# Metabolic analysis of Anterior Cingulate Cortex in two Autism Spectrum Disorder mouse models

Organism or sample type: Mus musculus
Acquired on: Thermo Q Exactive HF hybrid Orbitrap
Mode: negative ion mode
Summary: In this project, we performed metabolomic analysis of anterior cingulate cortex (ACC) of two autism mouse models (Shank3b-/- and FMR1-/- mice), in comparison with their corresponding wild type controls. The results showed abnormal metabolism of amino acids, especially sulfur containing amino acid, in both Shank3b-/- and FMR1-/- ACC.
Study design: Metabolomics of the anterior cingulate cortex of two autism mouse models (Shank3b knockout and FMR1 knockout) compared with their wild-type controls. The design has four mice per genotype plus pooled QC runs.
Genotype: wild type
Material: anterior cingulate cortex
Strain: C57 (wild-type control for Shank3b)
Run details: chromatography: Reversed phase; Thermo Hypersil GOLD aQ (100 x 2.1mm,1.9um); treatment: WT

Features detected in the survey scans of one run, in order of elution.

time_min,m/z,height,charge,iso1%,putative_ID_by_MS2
14.89,255.233,2.9e9,1,17,
14.89,511.474,1.0e7,1,37,
14.89,317.251,6.9e6,1,21,
14.89,337.237,6.2e6,1,24,
14.89,533.456,5.9e6,1,47,C32H62NaO4-
14.89,361.258,4.5e6,-,-,
14.89,316.255,2.0e6,-,-,
14.89,824.635,1.3e6,1,74,
14.89,355.159,1.2e6,-,-,
14.89,591.450,2.2e7,1,43,
14.89,256.662,2.8e6,-,-,
14.89,649.474,1.4e6,1,48,
14.89,881.623,1.4e6,-,-,
14.89,256.216,1.3e6,-,-,
14.90,776.583,1.0e7,1,52,
14.90,543.464,2.8e6,1,38,
14.90,803.647,2.7e6,1,79,
14.91,309.242,1.4e6,-,-,
14.92,436.284,2.4e6,1,27,
14.93,580.363,3.2e7,1,30,
14.93,834.532,4.5e6,1,50,PS 40:6; C46H78NO10P [M-H]-
14.93,435.253,1.9e6,-,-,
14.93,506.326,1.9e6,1,29,
14.94,885.552,1.7e6,1,50,
14.96,395.230,2.7e7,1,25,C18H35O9-
14.96,355.265,8.6e6,1,26,
14.96,387.273,2.8e6,-,-,
14.96,802.599,2.5e6,1,53,
14.96,386.277,1.5e6,-,-,
14.96,569.479,1.3e6,-,-,
14.97,617.465,1.0e7,1,46,
14.97,281.158,8.0e6,1,20,
14.99,389.292,3.7e6,1,19,
14.99,611.527,1.5e6,1,41,
14.99,335.257,1.4e6,-,-,
14.99,280.265,8.0e6,-,-,
14.99,160.936,5.3e6,-,-,
14.99,455.193,5.2e6,1,28,
14.99,429.196,4.5e6,1,30,
14.99,262.039,4.5e6,-,-,
14.99,263.035,3.2e6,-,-,
14.99,134.895,3.0e6,-,-,
14.99,281.220,3.0e6,-,-,
14.99,261.042,3.0e6,-,-,
14.99,435.134,2.3e6,1,27,
14.99,233.043,2.0e6,-,-,
14.99,443.281,1.8e6,-,-,
14.99,159.940,1.7e6,-,-,
14.99,200.859,1.7e6,-,-,
14.99,282.684,1.5e6,-,-,
14.99,901.682,1.5e6,-,-,
14.99,279.825,1.4e6,-,-,
14.99,279.618,1.4e6,-,-,
14.99,379.180,1.3e6,-,-,
14.99,442.284,1.3e6,-,-,
14.99,136.892,1.3e6,-,-,
14.99,907.639,1.2e6,1,73,
15.01,381.175,2.5e7,1,28,
15.01,218.032,1.4e7,-,-,
15.01,219.028,1.1e7,-,-,
15.01,563.506,1.1e7,1,39,
15.01,415.266,7.5e6,1,21,
15.01,365.237,6.8e6,1,20,C18H37O5S-
15.01,217.035,6.5e6,-,-,
15.01,414.270,6.0e6,-,-,
15.01,220.027,3.5e6,-,-,
15.01,221.023,2.9e6,-,-,
15.01,232.047,2.5e6,-,-,
15.01,153.016,2.2e6,-,-,
15.01,216.854,2.1e6,-,-,
15.01,244.955,2.1e6,-,-,
15.01,279.610,1.8e6,-,-,
15.01,142.925,1.7e6,-,-,
15.01,413.273,1.7e6,-,-,
15.01,603.450,1.6e6,1,52,
15.01,231.051,1.6e6,-,-,
15.01,243.958,1.5e6,-,-,
15.01,152.020,1.4e6,-,-,
15.01,174.952,1.4e6,-,-,
15.03,281.249,1.9e9,1,20,
15.03,585.488,7.5e6,1,42,C36H66NaO4-
15.03,363.253,4.2e6,-,-,
15.03,343.267,2.3e6,-,-,
15.03,902.683,2.1e6,1,73,
15.03,216.039,1.7e6,-,-,
15.03,462.301,1.7e6,1,37,C23H45NO6P-
15.03,829.662,1.6e6,1,55,
15.03,457.212,1.3e6,-,-,
15.04,635.504,1.4e6,1,60,
15.05,431.191,2.6e6,1,29,
15.05,134.895,2.1e6,-,-,
15.05,471.210,1.4e6,1,32,
15.05,459.295,1.2e6,1,32,
15.06,331.265,2.0e8,1,24,C22H35O2-
15.06,599.322,1.1e7,1,31,LPI 18:0; C27H53O12P [M-H]-
15.06,640.349,2.6e6,1,37,
15.06,453.254,2.0e6,1,35,
15.11,524.301,8.4e6,1,27,
15.11,347.244,1.4e6,-,-,
15.13,409.264,1.4e6,1,22,
15.14,269.249,2.3e7,1,17,
15.17,307.265,3.3e7,1,23,
15.17,480.311,9.3e6,1,24,
15.24,357.281,2.4e6,1,25,
15.24,342.248,1.5e6,1,22,
15.25,343.141,2.3e6,1,21,
15.25,243.216,2.3e6,1,13,
15.27,295.265,7.2e6,1,18,
15.32,582.379,9.9e6,1,30,
15.35,333.281,3.3e6,1,25,
15.39,790.542,1.0e7,1,50,C45H78NO8P [M-H]-
15.39,389.289,2.8e6,1,20,
15.39,345.282,1.8e6,1,21,
15.41,283.264,7.0e8,1,20,
15.41,365.268,2.4e6,1,23,
15.41,567.537,1.7e6,1,40,
15.41,388.293,1.6e6,-,-,
15.41,337.274,1.5e6,1,23,
15.41,831.678,1.5e6,1,60,
15.41,589.519,1.3e6,1,44,
15.47,417.323,3.8e6,1,26,
15.50,308.297,3.3e6,1,10,
15.50,359.296,3.0e6,1,26,
15.51,309.281,5.8e7,1,22,
15.74,766.542,7.0e6,1,48,
15.83,789.615,2.9e6,1,48,C43H86N2O8P-
15.91,607.427,6.8e6,1,46,C32H63O8S-
15.93,792.578,1.3e7,1,47,
15.93,808.574,1.4e6,1,48,
15.97,311.296,2.8e6,1,22,
15.97,626.385,1.4e6,-,-,
15.99,892.610,1.9e6,1,58,
16.05,685.404,3.9e6,1,53,
16.05,625.383,2.9e6,-,-,
16.08,337.312,4.3e6,1,22,
16.13,639.399,1.4e6,1,50,
16.18,818.593,2.7e7,1,50,
16.18,762.510,2.3e6,1,51,
16.18,547.405,1.7e6,1,43,
16.18,123.012,1.5e6,-,-,C3H7O3S-
16.18,673.483,1.3e6,1,43,PA 34:1; C37H71O8P [M-H]-
16.19,774.547,3.7e6,1,48,
16.19,834.589,3.4e6,1,49,
16.33,868.611,3.6e6,1,52,PC 38:4; C46H84NO8P [M+CH3COO]-
16.48,844.610,2.1e6,-,-,PC 36:2; C44H84NO8P [M+CH3COO]-
16.51,750.547,1.8e6,1,48,C43H78NO7P [M-H]-
16.56,864.579,2.0e6,1,53,PC 38:6; C46H80NO8P [M+CH3COO]-
16.67,746.516,1.6e6,1,50,
